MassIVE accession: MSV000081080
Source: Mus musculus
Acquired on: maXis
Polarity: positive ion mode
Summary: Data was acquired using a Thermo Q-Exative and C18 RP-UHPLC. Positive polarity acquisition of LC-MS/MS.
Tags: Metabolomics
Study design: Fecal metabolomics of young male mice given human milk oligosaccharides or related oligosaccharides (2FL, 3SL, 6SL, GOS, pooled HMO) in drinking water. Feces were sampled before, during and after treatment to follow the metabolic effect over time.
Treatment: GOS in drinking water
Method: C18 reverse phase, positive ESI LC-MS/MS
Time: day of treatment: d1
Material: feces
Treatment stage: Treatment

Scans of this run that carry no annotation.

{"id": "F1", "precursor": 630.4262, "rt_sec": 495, "peakList": {"98.069": 44,"117.056": 45,"117.092": 45,"119.077": 43,"136.079": 52,"159.973": 48,"175.089": 49,"175.139": 86,"177.144": 58,"186.105": 45,"199.027": 43,"220.998": 45,"251.196": 43,"255.124": 50,"255.150": 70,"295.187": 54,"301.141": 72,"302.134": 46,"331.172": 51,"333.220": 45,"389.211": 96,"389.252": 49,"391.012": 53,"447.264": 84,"448.300": 59,"469.264": 62,"505.299": 76,"507.303": 68,"554.863": 66,"561.326": 55,"563.337": 100,"571.711": 70,"572.372": 45,"606.888": 53,"628.404": 47,"628.469": 49}}

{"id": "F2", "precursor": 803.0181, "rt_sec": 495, "peakList": {"101.072": 6,"115.076": 8,"137.108": 8,"147.100": 7,"164.062": 6,"175.047": 6,"175.132": 9,"186.124": 7,"207.121": 6,"303.109": 7,"312.171": 7,"341.174": 8,"355.282": 7,"373.138": 7,"381.207": 6,"387.278": 6,"461.787": 6,"474.186": 6,"499.306": 6,"501.227": 6,"537.297": 7,"537.866": 7,"541.191": 6,"546.415": 6,"595.343": 7,"657.890": 6,"683.438": 6,"713.129": 8,"729.306": 6,"737.365": 6,"766.482": 6,"769.997": 11,"772.550": 7,"773.578": 6,"799.705": 7,"803.019": 100}}

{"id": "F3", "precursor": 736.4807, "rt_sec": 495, "peakList": {"99.082": 3,"101.098": 2,"108.084": 2,"115.075": 3,"117.092": 2,"157.120": 3,"158.964": 2,"208.112": 2,"231.158": 2,"233.172": 2,"300.885": 2,"327.242": 2,"327.763": 2,"382.295": 2,"407.255": 2,"420.969": 2,"428.939": 2,"433.244": 2,"446.330": 2,"463.261": 2,"485.372": 2,"505.304": 2,"563.373": 2,"577.196": 2,"585.979": 2,"637.366": 2,"679.099": 2,"700.503": 2,"707.475": 4,"707.975": 3,"708.981": 3,"721.067": 2,"732.924": 2,"734.472": 2,"736.478": 100}}

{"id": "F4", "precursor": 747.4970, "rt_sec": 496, "peakList": {"87.042": 32,"98.008": 31,"103.041": 65,"117.091": 96,"157.102": 52,"175.132": 45,"191.088": 40,"197.115": 42,"233.174": 39,"235.117": 45,"236.117": 64,"276.112": 30,"315.140": 31,"331.209": 40,"331.730": 30,"387.239": 36,"390.249": 42,"447.291": 50,"449.235": 72,"485.360": 30,"507.277": 52,"565.322": 75,"623.365": 47,"680.382": 42,"681.403": 72,"682.405": 44,"714.971": 39,"725.447": 36,"737.424": 40,"739.444": 100,"740.447": 43,"743.952": 40,"744.482": 91,"744.995": 65,"745.527": 33,"745.967": 32}}

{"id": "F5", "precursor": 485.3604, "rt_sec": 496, "peakList": {"101.086": 3,"162.021": 4,"165.849": 4,"173.134": 4,"202.045": 4,"205.162": 3,"214.149": 4,"228.228": 5,"231.115": 4,"236.205": 4,"241.116": 3,"245.183": 4,"301.867": 5,"302.137": 3,"307.252": 5,"325.209": 5,"337.198": 4,"341.226": 4,"353.874": 3,"375.218": 4,"388.139": 4,"391.236": 3,"426.333": 3,"439.223": 3,"447.827": 3,"464.264": 4,"482.298": 4,"483.237": 3,"483.387": 7,"485.360": 100}}

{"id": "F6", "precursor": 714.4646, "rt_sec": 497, "peakList": {"87.044": 1,"98.071": 1,"99.082": 1,"103.037": 2,"108.086": 4,"115.074": 3,"117.021": 1,"117.090": 4,"177.117": 1,"185.969": 1,"195.151": 1,"202.093": 1,"223.901": 1,"289.172": 1,"291.215": 1,"317.111": 1,"361.191": 3,"389.243": 2,"398.901": 1,"419.224": 1,"420.235": 1,"447.293": 2,"563.367": 1,"616.086": 2,"652.410": 2,"659.290": 2,"659.432": 2,"678.946": 2,"685.459": 4,"685.967": 3,"686.963": 2,"689.435": 1,"712.426": 2,"712.505": 2,"712.816": 2,"714.463": 100}}

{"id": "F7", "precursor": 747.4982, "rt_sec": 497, "peakList": {"89.061": 43,"99.079": 54,"147.066": 54,"151.081": 42,"157.123": 100,"158.075": 80,"207.985": 46,"235.115": 43,"266.090": 42,"310.182": 48,"333.152": 60,"337.245": 49,"403.231": 52,"449.233": 46,"450.241": 44,"507.275": 71,"565.317": 45,"566.321": 54,"623.355": 98,"624.366": 60,"659.308": 44,"674.412": 44,"681.409": 89,"682.411": 43,"683.430": 43,"685.099": 42,"697.434": 42,"714.468": 61,"715.472": 45,"739.451": 93,"744.462": 79,"744.499": 65,"745.453": 42,"745.978": 51}}

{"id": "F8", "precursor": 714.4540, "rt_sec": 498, "peakList": {"87.043": 1,"99.080": 1,"103.036": 2,"108.086": 2,"117.090": 2,"123.112": 1,"175.129": 2,"186.121": 1,"189.095": 1,"233.172": 2,"255.162": 2,"303.134": 1,"344.211": 1,"361.179": 3,"419.222": 2,"492.289": 1,"519.820": 1,"522.793": 1,"535.297": 2,"561.497": 1,"652.386": 1,"653.569": 1,"653.778": 1,"685.461": 3,"685.949": 3,"686.443": 2,"696.086": 1,"700.404": 1,"711.418": 1,"712.429": 1,"714.454": 100}}

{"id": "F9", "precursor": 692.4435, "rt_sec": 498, "peakList": {"76.979": 1,"87.044": 1,"101.092": 1,"117.090": 3,"119.095": 1,"157.119": 1,"164.116": 1,"175.135": 2,"201.086": 1,"208.083": 1,"215.139": 2,"219.137": 1,"233.171": 3,"295.094": 1,"313.199": 2,"317.149": 1,"317.181": 2,"333.282": 1,"372.964": 1,"389.245": 2,"433.227": 1,"434.230": 1,"447.290": 1,"456.232": 1,"493.705": 1,"587.102": 1,"591.387": 1,"635.069": 2,"646.302": 1,"656.432": 2,"663.437": 1,"663.876": 2,"663.940": 3,"692.442": 100}}

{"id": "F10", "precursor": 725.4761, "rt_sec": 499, "peakList": {"101.093": 23,"103.036": 100,"108.087": 23,"117.057": 22,"147.063": 21,"149.055": 21,"163.093": 54,"193.112": 36,"234.184": 31,"248.130": 23,"314.073": 21,"337.271": 26,"347.162": 25,"348.160": 31,"371.223": 30,"390.264": 28,"405.199": 32,"406.216": 25,"411.892": 30,"460.279": 22,"463.241": 47,"519.283": 22,"521.295": 41,"579.330": 26,"637.374": 66,"692.438": 32,"692.945": 45,"693.430": 28,"695.407": 59,"698.758": 24,"705.279": 23,"721.936": 58,"722.961": 39,"723.311": 26,"723.449": 40,"723.785": 26}}

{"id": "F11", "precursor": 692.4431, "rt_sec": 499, "peakList": {"79.065": 1,"99.094": 1,"117.090": 2,"136.061": 1,"157.121": 2,"160.085": 1,"175.031": 1,"175.127": 1,"188.105": 1,"233.173": 1,"299.138": 2,"300.294": 1,"313.193": 1,"317.195": 1,"318.154": 2,"389.245": 1,"402.266": 1,"433.240": 1,"447.290": 1,"491.155": 1,"530.530": 2,"591.039": 1,"593.788": 1,"607.350": 1,"635.077": 1,"644.731": 1,"645.716": 1,"663.439": 3,"663.941": 2,"664.445": 1,"689.396": 1,"692.443": 100}}

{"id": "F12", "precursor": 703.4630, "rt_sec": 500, "peakList": {"103.037": 100,"104.044": 40,"133.086": 36,"189.092": 38,"205.104": 68,"233.171": 57,"322.865": 39,"343.165": 36,"361.176": 63,"372.201": 37,"419.220": 47,"420.278": 36,"425.239": 39,"447.286": 41,"474.379": 43,"477.262": 68,"478.260": 54,"517.855": 38,"526.408": 39,"533.295": 46,"535.294": 39,"536.309": 47,"545.266": 39,"593.338": 46,"594.335": 70,"603.391": 37,"651.394": 58,"660.290": 48,"662.806": 41,"700.429": 83,"700.960": 48,"701.299": 48,"701.466": 53,"701.920": 38}}

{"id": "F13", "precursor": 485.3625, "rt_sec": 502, "peakList": {"119.050": 4,"119.084": 3,"158.965": 3,"159.035": 3,"185.125": 3,"203.082": 3,"208.096": 3,"219.106": 3,"229.235": 3,"258.142": 3,"263.100": 3,"279.214": 3,"279.935": 4,"283.087": 4,"286.113": 4,"293.177": 3,"295.284": 3,"297.115": 3,"301.213": 3,"302.152": 3,"313.213": 3,"315.194": 3,"327.153": 3,"335.377": 5,"371.150": 3,"387.171": 4,"439.772": 4,"442.158": 3,"443.272": 3,"457.188": 3,"480.652": 3,"482.318": 3,"482.373": 5,"483.282": 3,"483.378": 10,"485.363": 100}}

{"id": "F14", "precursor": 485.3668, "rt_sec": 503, "peakList": {"107.090": 3,"111.878": 2,"158.963": 2,"175.133": 2,"177.051": 3,"177.085": 3,"178.068": 2,"187.041": 2,"187.082": 3,"195.112": 3,"209.135": 2,"281.133": 3,"288.882": 2,"321.225": 2,"329.237": 3,"331.206": 2,"332.213": 2,"337.696": 2,"347.207": 2,"351.173": 2,"353.270": 3,"359.292": 3,"401.229": 3,"431.229": 2,"437.287": 3,"442.247": 2,"455.115": 3,"467.360": 5,"475.930": 3,"476.082": 2,"476.268": 3,"480.094": 2,"482.313": 3,"482.382": 3,"483.382": 5,"485.368": 100}}

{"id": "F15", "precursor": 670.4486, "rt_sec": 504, "peakList": {"89.060": 2,"97.104": 2,"115.077": 3,"117.091": 2,"133.088": 2,"188.109": 2,"255.151": 2,"343.228": 3,"345.246": 2,"354.205": 2,"374.236": 2,"389.234": 3,"411.244": 2,"449.042": 2,"503.334": 2,"517.865": 3,"525.863": 2,"535.356": 2,"574.395": 3,"575.392": 3,"610.084": 3,"610.420": 2,"611.049": 2,"615.642": 2,"621.415": 3,"641.441": 7,"641.945": 7,"642.466": 4,"660.397": 2,"661.797": 2,"667.412": 4,"668.108": 2,"668.420": 3,"670.450": 100}}

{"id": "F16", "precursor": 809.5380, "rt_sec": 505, "peakList": {"87.043": 2,"94.051": 3,"99.082": 4,"108.090": 3,"115.078": 4,"117.094": 3,"151.066": 2,"157.102": 2,"157.125": 2,"175.136": 4,"179.123": 2,"186.125": 2,"201.233": 2,"215.169": 2,"233.173": 4,"244.170": 2,"343.231": 2,"353.228": 2,"389.252": 3,"435.220": 2,"447.299": 2,"479.268": 2,"488.350": 2,"491.325": 2,"506.350": 2,"521.859": 2,"542.342": 2,"557.812": 2,"763.818": 2,"780.523": 3,"781.023": 3,"783.485": 2,"783.500": 2,"807.492": 2,"807.588": 3,"809.537": 100}}

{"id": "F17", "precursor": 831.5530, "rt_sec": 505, "peakList": {"97.079": 3,"103.039": 3,"108.091": 4,"117.091": 4,"131.071": 4,"135.005": 3,"149.137": 4,"173.082": 3,"176.143": 3,"177.112": 3,"186.129": 3,"215.067": 3,"231.119": 3,"233.063": 5,"248.100": 3,"363.167": 6,"363.208": 3,"371.261": 3,"373.244": 4,"379.078": 3,"437.196": 3,"467.318": 4,"479.253": 3,"504.342": 3,"634.454": 3,"731.139": 3,"769.471": 5,"792.006": 3,"795.877": 3,"796.505": 3,"803.538": 4,"827.550": 3,"829.041": 6,"829.447": 3,"829.524": 3,"831.551": 100}}

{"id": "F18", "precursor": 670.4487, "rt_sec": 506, "peakList": {"79.069": 2,"87.047": 1,"133.095": 1,"153.101": 1,"186.121": 2,"202.091": 1,"233.180": 1,"261.149": 2,"263.160": 1,"305.086": 2,"313.211": 2,"333.908": 1,"343.223": 2,"419.258": 2,"491.301": 1,"525.343": 1,"563.347": 1,"593.394": 1,"602.816": 1,"604.858": 1,"610.418": 3,"615.410": 2,"627.264": 1,"632.487": 1,"636.930": 2,"641.445": 5,"641.949": 8,"642.453": 2,"647.747": 1,"667.419": 2,"668.410": 2,"670.448": 100}}

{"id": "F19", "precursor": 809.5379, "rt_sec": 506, "peakList": {"87.046": 4,"89.062": 2,"93.072": 2,"108.089": 2,"117.093": 6,"131.075": 2,"132.099": 2,"135.102": 2,"137.105": 3,"175.034": 2,"175.136": 2,"186.127": 2,"191.115": 2,"220.760": 2,"288.198": 2,"319.102": 2,"319.141": 3,"331.217": 3,"337.189": 2,"389.221": 2,"432.268": 2,"435.231": 2,"447.309": 2,"493.274": 2,"505.337": 2,"507.298": 2,"513.816": 2,"540.432": 2,"551.318": 3,"588.035": 2,"609.359": 4,"725.450": 3,"774.055": 3,"780.530": 2,"783.484": 2,"809.537": 100}}

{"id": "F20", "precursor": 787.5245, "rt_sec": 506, "peakList": {"108.088": 1,"117.092": 3,"137.113": 1,"163.106": 1,"175.138": 3,"186.123": 2,"204.162": 2,"207.124": 2,"232.125": 1,"233.179": 2,"244.173": 1,"249.169": 1,"279.151": 1,"303.685": 1,"389.252": 2,"413.318": 1,"447.218": 2,"447.304": 2,"477.253": 1,"485.365": 2,"565.328": 1,"570.851": 1,"607.398": 2,"681.438": 1,"735.791": 1,"739.455": 2,"740.459": 1,"744.345": 1,"751.996": 1,"758.493": 2,"758.534": 3,"759.040": 2,"759.519": 2,"785.519": 1,"787.523": 100}}

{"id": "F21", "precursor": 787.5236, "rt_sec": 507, "peakList": {"87.047": 2,"103.040": 4,"108.090": 2,"117.092": 2,"151.085": 1,"157.126": 3,"166.133": 1,"173.126": 2,"177.114": 2,"187.093": 2,"219.152": 1,"244.170": 2,"297.182": 1,"313.195": 2,"330.899": 2,"333.153": 2,"371.251": 1,"389.253": 2,"447.300": 5,"507.285": 2,"524.855": 2,"665.452": 2,"738.504": 1,"746.467": 1,"751.510": 2,"753.462": 2,"758.536": 2,"759.011": 2,"759.520": 2,"784.993": 2,"785.640": 2,"787.523": 100}}

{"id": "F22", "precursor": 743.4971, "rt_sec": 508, "peakList": {"103.040": 3,"108.088": 1,"115.079": 1,"117.092": 5,"141.075": 1,"163.123": 1,"265.089": 1,"267.152": 1,"291.219": 1,"304.229": 2,"313.199": 1,"390.265": 2,"447.286": 2,"477.274": 1,"491.288": 2,"505.335": 1,"549.396": 1,"577.371": 1,"673.538": 1,"683.802": 2,"708.491": 1,"709.460": 1,"711.182": 1,"714.492": 3,"714.987": 3,"715.475": 2,"727.808": 1,"728.457": 1,"740.500": 2,"741.418": 1,"741.511": 2,"743.494": 100}}

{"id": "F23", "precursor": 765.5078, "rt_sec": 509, "peakList": {"61.063": 1,"101.063": 1,"103.041": 1,"108.090": 2,"115.076": 1,"117.092": 4,"146.059": 1,"175.139": 3,"186.129": 1,"233.178": 2,"247.153": 1,"313.063": 1,"313.112": 1,"331.205": 1,"345.151": 2,"347.174": 2,"359.234": 1,"377.215": 2,"389.253": 2,"405.208": 2,"410.132": 2,"447.295": 1,"469.285": 1,"590.831": 1,"603.701": 1,"621.429": 1,"637.380": 2,"661.466": 2,"695.432": 2,"728.481": 1,"736.500": 3,"737.012": 3,"765.505": 100}}

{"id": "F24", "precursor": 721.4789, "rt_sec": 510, "peakList": {"101.101": 1,"103.040": 3,"108.087": 3,"117.090": 2,"157.123": 2,"175.134": 3,"291.224": 2,"313.197": 2,"345.214": 1,"345.709": 1,"375.205": 2,"376.201": 1,"424.780": 1,"433.251": 2,"437.238": 1,"470.285": 1,"491.287": 1,"527.005": 1,"550.339": 1,"565.233": 1,"579.898": 1,"607.380": 1,"608.380": 2,"664.100": 1,"664.436": 1,"664.795": 1,"692.479": 3,"692.992": 2,"718.454": 1,"719.420": 1,"719.489": 2,"719.840": 1,"721.479": 100}}

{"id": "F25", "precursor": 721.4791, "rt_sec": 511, "peakList": {"99.082": 2,"103.040": 1,"108.087": 2,"115.075": 1,"137.116": 1,"157.127": 3,"159.128": 1,"162.088": 1,"175.135": 2,"192.010": 1,"233.172": 1,"327.230": 1,"360.326": 2,"375.200": 1,"383.780": 1,"389.257": 1,"430.282": 1,"432.272": 1,"433.243": 2,"447.303": 1,"491.291": 2,"492.298": 1,"549.328": 1,"550.327": 1,"600.729": 1,"663.808": 1,"664.442": 1,"665.421": 1,"692.476": 4,"692.970": 1,"718.449": 1,"719.122": 1,"719.487": 1,"721.478": 100}}

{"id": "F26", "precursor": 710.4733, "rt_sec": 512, "peakList": {"103.037": 43,"115.075": 42,"117.091": 84,"137.105": 20,"157.122": 27,"158.965": 22,"175.132": 26,"219.125": 24,"233.172": 28,"299.144": 38,"299.184": 30,"375.194": 67,"389.248": 27,"418.761": 21,"433.236": 50,"447.285": 22,"469.298": 23,"489.276": 20,"505.327": 20,"549.324": 62,"607.364": 100,"608.358": 19,"641.431": 52,"649.422": 25,"649.753": 29,"650.411": 44,"653.405": 22,"654.429": 48,"665.106": 24,"665.397": 66,"666.404": 42,"707.466": 30,"707.964": 42,"708.102": 24,"708.457": 28}}

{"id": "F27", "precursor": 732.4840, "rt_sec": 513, "peakList": {"87.053": 36,"108.086": 33,"115.073": 45,"131.067": 59,"175.130": 51,"205.138": 48,"215.138": 35,"230.132": 35,"362.892": 36,"373.246": 35,"403.226": 50,"419.217": 70,"487.330": 47,"504.321": 38,"505.335": 44,"521.331": 48,"535.318": 46,"621.381": 36,"651.391": 47,"663.933": 38,"673.768": 49,"674.416": 39,"691.412": 37,"692.459": 42,"693.459": 36,"696.451": 34,"699.453": 44,"706.465": 33,"709.436": 54,"710.431": 37,"728.470": 34,"728.806": 40,"728.951": 63,"729.136": 37,"729.454": 100,"729.962": 43}}

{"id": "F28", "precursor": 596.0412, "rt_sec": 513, "peakList": {"82.946": 9,"97.066": 9,"180.104": 9,"282.154": 13,"317.200": 13,"342.692": 10,"349.175": 11,"371.244": 10,"372.901": 9,"388.248": 9,"389.212": 9,"389.244": 20,"404.232": 10,"447.281": 18,"469.259": 9,"520.331": 9,"524.319": 9,"534.326": 9,"563.849": 9,"567.370": 9,"592.690": 11,"596.037": 100}}

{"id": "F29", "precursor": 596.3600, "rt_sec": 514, "peakList": {"79.067": 12,"89.057": 12,"113.062": 13,"117.091": 20,"137.074": 12,"166.090": 12,"186.113": 12,"222.899": 11,"265.132": 12,"287.132": 11,"313.188": 16,"327.221": 18,"347.186": 12,"349.175": 13,"371.219": 24,"404.225": 11,"432.238": 12,"433.235": 11,"445.260": 16,"447.274": 24,"448.293": 13,"461.271": 13,"463.265": 18,"505.318": 19,"511.289": 13,"577.349": 14,"578.344": 19,"581.296": 24,"596.360": 100}}

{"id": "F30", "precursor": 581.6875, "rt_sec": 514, "peakList": {"87.043": 11,"104.989": 15,"111.114": 12,"117.089": 12,"133.084": 10,"151.062": 10,"254.260": 10,"260.142": 11,"301.132": 14,"301.199": 16,"313.187": 17,"317.197": 12,"327.215": 17,"331.195": 10,"339.198": 10,"345.148": 14,"383.726": 11,"389.243": 22,"407.176": 12,"409.251": 11,"447.280": 11,"479.256": 12,"512.305": 12,"524.098": 11,"541.660": 10,"558.004": 10,"561.487": 11,"579.334": 15,"581.684": 100}}

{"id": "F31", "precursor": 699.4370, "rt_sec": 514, "peakList": {"79.060": 3,"101.077": 3,"157.117": 3,"158.118": 3,"175.124": 3,"217.114": 3,"221.135": 3,"233.168": 3,"331.168": 4,"350.171": 4,"389.237": 4,"446.733": 3,"520.827": 3,"525.267": 4,"563.346": 4,"564.352": 3,"593.230": 3,"622.840": 3,"625.020": 3,"639.735": 5,"641.413": 3,"644.063": 3,"654.733": 3,"670.432": 7,"670.934": 9,"679.946": 3,"696.078": 3,"696.425": 4,"697.410": 4,"699.436": 100}}

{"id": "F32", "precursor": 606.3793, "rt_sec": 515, "peakList": {"117.086": 15,"134.085": 9,"184.983": 9,"199.052": 13,"205.148": 9,"301.124": 9,"307.185": 9,"317.158": 9,"327.215": 25,"330.244": 10,"344.181": 9,"373.199": 10,"389.241": 16,"411.220": 16,"481.242": 9,"491.271": 14,"551.344": 9,"552.028": 12,"555.347": 11,"581.666": 10,"597.329": 11,"604.033": 22,"604.345": 10,"604.403": 13,"606.375": 100}}

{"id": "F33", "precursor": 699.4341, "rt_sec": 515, "peakList": {"99.080": 2,"108.083": 2,"117.086": 3,"177.104": 3,"226.942": 2,"228.050": 1,"247.077": 1,"331.163": 2,"389.197": 2,"406.191": 2,"464.258": 2,"477.282": 2,"506.276": 2,"533.798": 1,"609.505": 1,"639.392": 2,"640.067": 1,"643.749": 1,"660.077": 2,"664.369": 2,"665.256": 1,"670.426": 8,"670.933": 5,"671.434": 2,"697.397": 2,"697.715": 1,"699.434": 100}}

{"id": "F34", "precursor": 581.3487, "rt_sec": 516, "peakList": {"99.077": 10,"100.060": 7,"117.089": 24,"241.034": 7,"278.911": 7,"301.124": 8,"301.199": 8,"315.184": 7,"323.272": 8,"327.217": 17,"331.197": 13,"332.197": 8,"363.157": 8,"389.240": 9,"393.198": 8,"396.705": 8,"400.832": 8,"421.206": 9,"447.274": 8,"448.283": 10,"469.267": 7,"469.764": 8,"505.316": 9,"518.794": 8,"542.315": 7,"558.658": 7,"562.018": 7,"570.835": 8,"578.017": 7,"581.348": 100}}

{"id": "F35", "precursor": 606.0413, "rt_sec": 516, "peakList": {"136.882": 9,"137.104": 8,"141.016": 8,"176.128": 8,"194.101": 10,"206.130": 8,"255.147": 11,"272.133": 8,"301.205": 9,"313.188": 11,"320.842": 8,"325.217": 7,"330.698": 7,"354.071": 8,"389.228": 12,"404.214": 7,"412.228": 9,"440.739": 7,"447.278": 15,"461.278": 7,"463.242": 11,"498.778": 7,"519.295": 11,"520.530": 8,"529.201": 8,"551.345": 13,"556.799": 8,"576.359": 7,"581.706": 10,"586.039": 8,"588.623": 9,"593.649": 11,"603.387": 8,"604.022": 22,"604.374": 13,"606.039": 100}}

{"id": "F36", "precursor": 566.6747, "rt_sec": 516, "peakList": {"90.978": 7,"103.036": 10,"115.068": 13,"158.958": 16,"195.014": 9,"255.154": 7,"278.891": 8,"313.185": 9,"319.125": 11,"322.275": 10,"337.186": 7,"351.219": 7,"351.711": 7,"389.238": 14,"396.094": 8,"439.254": 8,"440.259": 9,"447.279": 9,"487.323": 10,"487.372": 7,"490.268": 10,"518.785": 8,"547.338": 8,"547.671": 11,"548.313": 9,"548.820": 9,"566.677": 100}}

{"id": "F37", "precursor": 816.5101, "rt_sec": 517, "peakList": {"81.070": 2,"87.041": 4,"108.088": 2,"117.088": 3,"131.101": 1,"156.093": 2,"157.095": 2,"163.099": 2,"204.116": 1,"209.094": 2,"215.140": 2,"216.134": 2,"233.169": 3,"278.893": 2,"291.203": 3,"303.167": 1,"313.187": 2,"313.259": 2,"333.142": 3,"389.240": 2,"447.281": 4,"448.305": 2,"450.220": 1,"521.278": 1,"595.360": 1,"623.358": 2,"641.914": 1,"681.407": 1,"739.415": 2,"755.162": 2,"787.507": 3,"788.009": 3,"798.514": 1,"813.492": 2,"816.511": 100}}

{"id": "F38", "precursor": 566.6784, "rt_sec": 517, "peakList": {"89.062": 21,"103.037": 16,"115.074": 20,"117.092": 28,"133.084": 21,"157.123": 22,"158.961": 20,"174.073": 18,"177.046": 16,"213.103": 21,"226.943": 26,"322.862": 18,"331.194": 25,"342.205": 17,"345.704": 16,"373.220": 30,"431.418": 17,"433.266": 17,"446.772": 17,"447.280": 32,"489.278": 16,"493.247": 18,"506.291": 16,"506.331": 16,"509.813": 18,"537.271": 15,"551.281": 16,"553.730": 16,"564.367": 17,"566.679": 100}}

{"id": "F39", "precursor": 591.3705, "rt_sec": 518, "peakList": {"87.040": 17,"89.056": 12,"103.035": 14,"105.041": 12,"108.080": 11,"116.076": 16,"117.086": 16,"126.050": 14,"151.062": 11,"151.084": 12,"157.118": 12,"188.096": 13,"224.115": 12,"244.054": 12,"313.196": 14,"331.196": 14,"380.254": 12,"381.282": 13,"382.211": 12,"389.236": 15,"447.277": 16,"447.348": 12,"467.264": 12,"468.756": 13,"505.280": 13,"566.688": 14,"567.015": 12,"567.943": 12,"584.237": 13,"587.017": 13,"589.353": 15,"589.678": 22,"591.370": 100}}

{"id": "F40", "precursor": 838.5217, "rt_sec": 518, "peakList": {"99.073": 2,"108.080": 2,"117.087": 4,"129.961": 2,"133.089": 3,"157.093": 2,"157.112": 3,"175.128": 4,"180.082": 3,"187.121": 3,"206.131": 2,"222.126": 2,"244.153": 2,"319.081": 2,"352.180": 2,"355.141": 2,"389.230": 2,"432.195": 2,"435.208": 3,"494.242": 2,"496.392": 2,"496.820": 2,"511.300": 2,"603.405": 2,"639.383": 2,"667.359": 5,"696.906": 2,"705.513": 2,"776.812": 2,"802.987": 3,"810.029": 2,"810.522": 2,"813.490": 3,"831.973": 3,"832.082": 2,"838.522": 100}}
